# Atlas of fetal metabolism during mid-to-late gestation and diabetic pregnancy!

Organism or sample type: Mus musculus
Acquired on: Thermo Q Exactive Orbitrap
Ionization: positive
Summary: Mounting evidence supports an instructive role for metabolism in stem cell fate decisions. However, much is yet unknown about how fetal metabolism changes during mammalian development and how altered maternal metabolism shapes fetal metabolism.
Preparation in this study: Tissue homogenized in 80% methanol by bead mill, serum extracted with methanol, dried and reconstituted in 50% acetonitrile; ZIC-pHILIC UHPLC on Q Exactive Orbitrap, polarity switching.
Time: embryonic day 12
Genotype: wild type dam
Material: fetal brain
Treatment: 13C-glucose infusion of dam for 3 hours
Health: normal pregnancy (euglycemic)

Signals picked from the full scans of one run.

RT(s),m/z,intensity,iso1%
565,365.129,1.7e4,-
565,296.060,1.6e4,-
565,410.024,1.4e4,-
565,192.167,1.3e4,-
565,107.070,1.2e4,-
565,73.065,1.2e4,-
568,212.105,1.7e5,-
568,226.055,1.7e5,-
568,256.164,1.3e5,-
568,205.154,7.4e4,-
568,366.095,7.2e4,-
568,252.143,6.6e4,-
568,337.170,5.2e4,-
568,257.148,4.8e4,-
568,318.176,4.4e4,-
568,90.092,3.5e4,-
568,705.937,3.0e4,-
568,725.923,2.7e4,-
568,244.190,1.7e4,-
568,160.133,1.6e4,-
568,221.992,1.6e4,-
568,337.123,1.5e4,-
568,205.118,1.5e4,-
568,117.066,1.3e4,-
568,201.159,1.1e4,-
568,118.100,1.1e4,-
568,295.149,1.0e4,-
571,627.946,1.1e5,29
571,400.242,9.5e4,-
571,348.069,7.9e4,20
571,621.567,7.6e4,-
571,709.789,7.5e4,-
571,383.216,4.3e4,27
571,605.977,3.7e4,-
571,538.082,3.5e4,-
571,260.052,3.3e4,-
571,291.117,2.1e4,-
571,649.020,2.0e4,-
571,534.985,1.9e4,-
571,530.044,1.4e4,-
571,226.107,1.4e4,-
571,224.127,1.3e4,-
571,290.071,1.2e4,-
571,214.055,1.2e4,-
571,737.990,1.1e4,-
571,318.153,1.1e4,-
571,242.157,1.0e4,-
571,330.201,9.6e3,-
575,139.017,2.5e5,-
575,212.127,2.3e5,7
575,212.084,1.9e5,-
575,546.997,1.8e5,25
575,364.064,1.8e5,16
575,513.018,1.8e5,24
575,212.176,1.4e5,-
575,709.932,1.4e5,-
575,710.075,1.3e5,-
575,621.442,1.2e5,-
575,180.044,8.4e4,-
575,586.974,8.3e4,21
575,710.362,7.2e4,-
575,180.060,6.1e4,-
575,97.991,5.8e4,-
575,576.013,5.4e4,35
575,159.039,4.9e4,-
575,621.817,4.6e4,-
575,589.007,4.4e4,31
575,212.072,3.8e4,-
575,212.138,3.6e4,-
575,532.978,3.5e4,42
575,545.946,3.2e4,-
575,710.505,3.2e4,-
575,827.919,3.0e4,103
575,425.044,2.9e4,40
575,508.305,2.6e4,-
575,567.967,2.5e4,-
575,590.028,2.2e4,-
575,590.986,2.2e4,-
575,136.056,2.0e4,-
575,126.999,1.6e4,-
575,417.160,1.2e4,-
575,421.198,1.1e4,-
578,179.057,2.1e5,-
578,621.316,1.3e5,-
578,710.218,1.1e5,-
578,135.048,7.8e4,-
578,621.191,7.7e4,92
578,319.112,6.6e4,-
578,136.051,6.0e4,-
578,709.645,5.1e4,45
578,621.065,3.3e4,-
578,828.087,3.2e4,95
578,159.149,2.6e4,-
578,157.028,1.9e4,-
578,280.161,1.8e4,-
578,195.976,1.7e4,-
578,160.043,1.7e4,-
578,427.051,1.3e4,-
578,229.154,1.2e4,-
578,183.101,1.1e4,-
578,647.933,1.0e4,-
578,229.199,1.0e4,-
578,150.076,9.4e3,-
581,278.062,2.6e5,27
581,261.036,1.6e5,21
581,280.262,6.6e4,-
581,225.015,6.3e4,-
581,243.025,5.9e4,-
581,281.073,5.3e4,-
581,299.304,4.9e4,-
581,313.174,4.6e4,-
581,284.082,3.0e4,-
581,280.113,2.9e4,-
581,256.263,2.8e4,-
581,768.030,2.7e4,-
581,226.018,2.2e4,-
581,191.110,1.9e4,-
581,484.274,1.5e4,-
581,790.003,1.4e4,-
581,228.025,1.4e4,-
581,410.182,1.0e4,-
581,151.086,8.8e3,-
584,277.102,1.8e5,19
584,242.641,1.5e5,23
584,136.061,1.2e5,11
584,744.080,7.6e4,30
584,212.135,6.2e4,-
584,283.018,3.7e4,-
584,247.093,3.6e4,-
584,372.543,3.0e4,-
584,142.086,2.6e4,-
584,199.032,2.4e4,-
584,258.662,2.2e4,-
584,649.928,2.1e4,-
584,267.056,2.0e4,-
584,750.066,1.7e4,-
584,752.128,1.4e4,-
584,184.108,1.2e4,-
584,186.112,1.2e4,-
584,374.154,1.1e4,-
587,551.950,7.1e4,27
587,290.144,5.0e4,-
587,235.117,3.2e4,-
587,145.097,2.0e4,-
587,719.088,1.8e4,-
587,351.067,1.7e4,-
587,567.929,1.7e4,-
587,409.066,1.6e4,-
587,165.067,1.6e4,-
587,386.230,1.6e4,-
587,643.924,1.3e4,-
587,189.148,1.2e4,-
587,218.138,1.1e4,-
587,173.128,8.3e3,-
591,131.118,2.0e5,14
591,276.154,1.8e5,11
591,529.985,7.5e4,-
591,221.148,2.4e4,-
591,176.961,1.5e4,-
591,158.096,1.2e4,-
591,340.027,1.1e4,-
591,353.113,1.0e4,-
591,202.143,9.9e3,-
591,201.112,9.5e3,-
594,336.139,8.6e4,-
594,488.162,5.7e4,-
594,350.154,5.2e4,-
594,516.184,4.8e4,-
594,287.086,3.9e4,-
594,265.055,3.0e4,-
594,812.090,2.3e4,-
594,655.167,2.1e4,-
594,322.123,2.1e4,-
594,164.008,1.9e4,-
594,158.044,1.5e4,-
594,292.008,1.3e4,-
594,270.180,1.1e4,-
597,631.168,2.3e5,24
597,343.052,1.8e5,14
597,404.024,1.5e5,13
597,538.166,1.3e5,22
597,475.202,1.2e5,18
597,192.050,9.4e4,-
597,290.097,6.2e4,-
597,142.948,5.0e4,-
597,187.000,4.2e4,-
597,243.136,2.1e4,-
597,218.983,2.1e4,-
597,349.061,2.0e4,-
600,340.079,1.3e5,-
600,366.149,6.3e4,-
600,262.138,3.8e4,-
600,395.085,3.3e4,-
600,204.026,2.5e4,-
600,206.054,1.6e4,-
600,238.179,1.3e4,-
604,382.199,6.4e4,-
604,399.143,5.7e4,-
604,214.010,5.7e4,-
604,231.037,5.3e4,-
